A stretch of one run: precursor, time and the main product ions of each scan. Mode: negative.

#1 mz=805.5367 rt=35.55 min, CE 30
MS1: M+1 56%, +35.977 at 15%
> 281.2487  100
> 282.2518  14
> 478.2927  5
> 742.5409  20
> 743.5398  7

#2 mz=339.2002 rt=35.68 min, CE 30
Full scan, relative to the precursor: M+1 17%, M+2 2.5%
> 106.0208  5
> 183.0110  10
> 307.3799  5
> 339.1997  100

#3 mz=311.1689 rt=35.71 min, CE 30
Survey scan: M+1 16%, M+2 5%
> 107.9117  3
> 130.9822  3
> 151.0914  2
> 158.9775  4
> 169.9561  4
> 183.0110  9
> 311.1687  100

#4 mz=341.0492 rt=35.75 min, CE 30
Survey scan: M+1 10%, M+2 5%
> 91.0386  23
> 131.1496  14
> 136.8865  14
> 207.0631  21
> 223.0577  39
> 249.0663  29
> 251.0540  37
> 267.0480  37
> 295.0441  63
> 313.0535  100
> 314.0549  16
> 341.0487  16

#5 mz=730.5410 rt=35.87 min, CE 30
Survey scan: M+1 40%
> 140.0100  15
> 234.8109  12
> 269.2480  100
> 270.2526  27
> 281.2491  81
> 464.8824  14
> 639.2943  16
> 641.4651  15
> 730.5383  25

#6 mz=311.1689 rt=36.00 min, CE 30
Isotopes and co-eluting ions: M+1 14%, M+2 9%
> 111.0574  3
> 158.9773  4
> 183.0111  9
> 247.8391  3
> 311.1688  100

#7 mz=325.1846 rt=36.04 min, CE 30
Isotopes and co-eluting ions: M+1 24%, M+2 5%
> 53.0148  3
> 183.0108  7
> 279.8551  9
> 325.1845  100

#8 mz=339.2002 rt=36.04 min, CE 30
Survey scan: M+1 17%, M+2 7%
> 56.7962  4
> 58.3609  5
> 60.3046  5
> 62.5707  5
> 86.6403  6
> 89.5614  5
> 91.5747  17
> 111.8538  6
> 183.0104  7
> 339.1999  100

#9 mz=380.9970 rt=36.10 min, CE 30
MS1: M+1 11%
> 63.2541  23
> 70.1370  24
> 73.1635  22
> 77.7581  27
> 91.5748  100
> 230.9884  30

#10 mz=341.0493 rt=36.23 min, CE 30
> 99.9867  12
> 162.0447  14
> 207.0638  26
> 223.0571  32
> 251.0538  40
> 267.0490  45
> 295.0421  58
> 313.0539  100
> 314.0554  20

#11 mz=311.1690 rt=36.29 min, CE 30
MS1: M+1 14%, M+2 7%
> 70.0330  3
> 147.9296  3
> 154.1652  3
> 158.9769  3
> 183.0110  7
> 311.1685  100

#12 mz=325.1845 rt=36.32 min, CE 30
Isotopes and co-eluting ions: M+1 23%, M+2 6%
> 183.0107  5
> 279.8570  14
> 325.1845  100

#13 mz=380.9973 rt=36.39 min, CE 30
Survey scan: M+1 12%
> 56.0775  28
> 62.1522  26
> 65.5713  28
> 68.7471  24
> 83.3605  26
> 86.2468  29
> 89.4572  25
> 91.5748  100
> 213.0961  28
> 230.9882  32

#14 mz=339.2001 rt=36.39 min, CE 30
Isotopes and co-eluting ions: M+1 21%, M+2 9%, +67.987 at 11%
> 52.8993  3
> 75.8838  4
> 90.0018  4
> 183.0112  5
> 271.8336  4
> 339.1998  100

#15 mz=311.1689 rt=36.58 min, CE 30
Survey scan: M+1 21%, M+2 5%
> 53.9818  2
> 96.9588  3
> 158.9769  6
> 174.9556  4
> 183.0118  9
> 311.1691  100

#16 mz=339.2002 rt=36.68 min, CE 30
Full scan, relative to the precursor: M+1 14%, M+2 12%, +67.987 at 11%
> 75.0898  4
> 84.0172  4
> 87.9752  5
> 116.9303  4
> 183.0099  6
> 211.8356  5
> 309.1285  6
> 339.2002  100

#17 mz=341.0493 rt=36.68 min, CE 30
> 52.9924  8
> 142.9926  12
> 223.0582  17
> 249.0681  16
> 251.0539  38
> 267.0478  40
> 268.0482  12
> 295.0434  47
> 313.0538  100
> 316.1168  11
> 341.0484  14

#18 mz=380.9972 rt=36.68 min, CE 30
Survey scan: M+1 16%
> 55.5336  54
> 63.4516  41
> 65.7042  50
> 91.5724  87
> 91.5773  100
> 103.1718  53
> 130.9912  98
> 149.8576  61
> 158.2105  63
> 190.8389  52
> 201.6926  62
> 289.5930  56

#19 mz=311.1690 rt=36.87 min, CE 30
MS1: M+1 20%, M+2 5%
> 55.9266  3
> 60.0059  3
> 81.0401  4
> 84.9487  3
> 130.9818  4
> 164.9853  3
> 183.0107  8
> 266.2226  4
> 311.1687  100

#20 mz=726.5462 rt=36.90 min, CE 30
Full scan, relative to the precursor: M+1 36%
> 52.9351  4
> 113.8880  5
> 116.9208  5
> 155.9708  5
> 279.2328  100
> 280.2361  13
> 387.9453  6
> 464.3157  8
> 482.0938  6
> 510.0914  5
> 573.2012  5
> 726.5508  14

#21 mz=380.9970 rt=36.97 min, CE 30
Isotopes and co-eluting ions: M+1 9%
> 54.4916  32
> 67.4264  39
> 75.6581  42
> 91.5729  100
> 91.5788  74
> 96.7138  36

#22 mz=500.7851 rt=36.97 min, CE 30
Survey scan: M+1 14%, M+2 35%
> 57.1085  25
> 58.2758  25
> 75.9574  27
> 80.8545  28
> 88.7051  30
> 91.5761  100
> 94.5333  31
> 96.9909  38
> 97.7545  30
> 170.5490  32
> 482.4192  37

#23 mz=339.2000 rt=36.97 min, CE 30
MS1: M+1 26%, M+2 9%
> 119.9992  5
> 129.8451  5
> 172.1012  4
> 183.0102  9
> 339.1996  100

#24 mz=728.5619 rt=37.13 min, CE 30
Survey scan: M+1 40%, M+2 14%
> 140.0107  3
> 279.2328  100
> 280.2364  10
> 448.3196  4
> 466.3303  5
> 467.3330  4
> 728.5610  14

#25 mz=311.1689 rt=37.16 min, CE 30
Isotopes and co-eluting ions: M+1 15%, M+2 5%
> 52.9526  2
> 63.0541  2
> 158.9777  4
> 174.9545  3
> 183.0110  9
> 245.0982  3
> 311.1687  100

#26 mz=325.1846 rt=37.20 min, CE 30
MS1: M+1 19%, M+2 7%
> 90.0424  3
> 183.0100  9
> 279.8568  10
> 279.8960  4
> 287.7588  4
> 325.1843  100

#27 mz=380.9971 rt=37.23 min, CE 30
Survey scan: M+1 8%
> 61.9908  42
> 76.9552  59
> 82.0634  45
> 84.9799  42
> 86.0772  50
> 98.9352  49
> 130.9913  61
> 180.9889  100
> 210.1080  70

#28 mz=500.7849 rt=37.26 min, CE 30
> 53.4340  21
> 69.8063  20
> 91.5759  100
> 112.8173  21
> 155.1845  23
> 239.5853  23
> 474.7151  24

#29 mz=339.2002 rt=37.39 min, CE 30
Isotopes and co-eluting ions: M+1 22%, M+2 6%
> 50.6497  4
> 56.5476  5
> 64.0631  5
> 64.8248  4
> 71.1926  5
> 91.5723  11
> 91.5782  8
> 92.1491  5
> 134.8809  6
> 137.7484  5
> 146.5869  5
> 185.6307  6
> 339.2001  100

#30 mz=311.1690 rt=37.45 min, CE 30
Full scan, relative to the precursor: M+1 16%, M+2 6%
> 51.9979  3
> 158.9777  4
> 174.9545  3
> 183.0103  9
> 311.1688  100

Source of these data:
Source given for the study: Reticulitermes speratus
MS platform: Q Exactive
This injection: tissue: King food; organism: Reticulitermes speratus; isolate: KF_MT552
Repository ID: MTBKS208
